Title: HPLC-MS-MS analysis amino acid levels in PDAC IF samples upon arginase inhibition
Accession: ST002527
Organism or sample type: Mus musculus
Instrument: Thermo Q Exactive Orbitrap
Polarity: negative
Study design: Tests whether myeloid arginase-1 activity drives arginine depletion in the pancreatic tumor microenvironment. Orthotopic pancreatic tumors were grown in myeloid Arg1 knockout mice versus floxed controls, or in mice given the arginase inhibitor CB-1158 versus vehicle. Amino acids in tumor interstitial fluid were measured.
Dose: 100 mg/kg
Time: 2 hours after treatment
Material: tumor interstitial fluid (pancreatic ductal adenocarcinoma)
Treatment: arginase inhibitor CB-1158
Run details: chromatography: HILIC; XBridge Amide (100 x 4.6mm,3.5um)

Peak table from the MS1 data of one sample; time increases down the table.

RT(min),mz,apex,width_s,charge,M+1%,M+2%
4.14,124.992,2.3e5,23,-,-,-
4.14,314.980,2.0e5,22,-,-,-
4.14,172.958,1.8e5,32,-,-,-
4.14,127.001,1.4e5,52,-,-,-
4.14,130.957,1.3e5,19,-,-,-
4.14,175.001,1.2e5,11,-,-,-
4.14,235.974,1.1e5,45,-,-,-
4.14,226.997,1.0e5,11,-,-,-
4.14,165.964,9.3e4,14,-,-,-
4.14,194.956,7.6e4,20,-,-,-
4.14,250.982,7.4e4,10,-,-,-
4.14,138.094,7.2e4,26,-,-,-
4.14,374.993,5.9e4,14,-,-,-
4.14,196.995,4.8e4,16,-,-,-
4.14,252.979,4.3e4,7,-,-,-
4.14,174.993,3.9e4,16,-,-,-
4.14,188.936,3.8e4,32,-,-,-
4.14,120.017,3.6e4,68,-,-,-
4.14,174.099,3.5e4,36,-,-,-
4.14,186.114,2.9e4,22,-,-,-
4.17,82.954,3.5e5,30,-,-,-
4.17,103.040,2.8e5,59,-,-,-
4.17,208.935,2.5e5,20,-,-,-
4.17,299.006,1.6e5,20,-,-,-
4.17,210.932,1.2e5,19,-,-,-
4.17,84.952,1.0e5,32,-,-,-
4.17,141.023,8.5e4,89,-,-,-
4.17,131.071,5.0e4,61,-,-,-
4.17,138.988,4.8e4,26,-,-,-
4.17,142.958,3.4e4,39,-,-,-
4.17,141.079,3.1e4,58,-,-,-
4.17,180.038,2.8e4,49,-,-,-
4.19,179.012,9.1e4,20,-,-,-
4.19,197.049,7.1e4,30,-,-,-
4.19,404.016,6.5e4,23,-,-,-
4.19,156.986,4.7e4,12,-,-,-
4.19,157.063,2.7e4,11,-,-,-
4.19,152.044,2.4e4,12,-,-,-
4.19,156.938,2.2e4,13,-,-,-
4.21,92.048,4.9e4,56,-,-,-
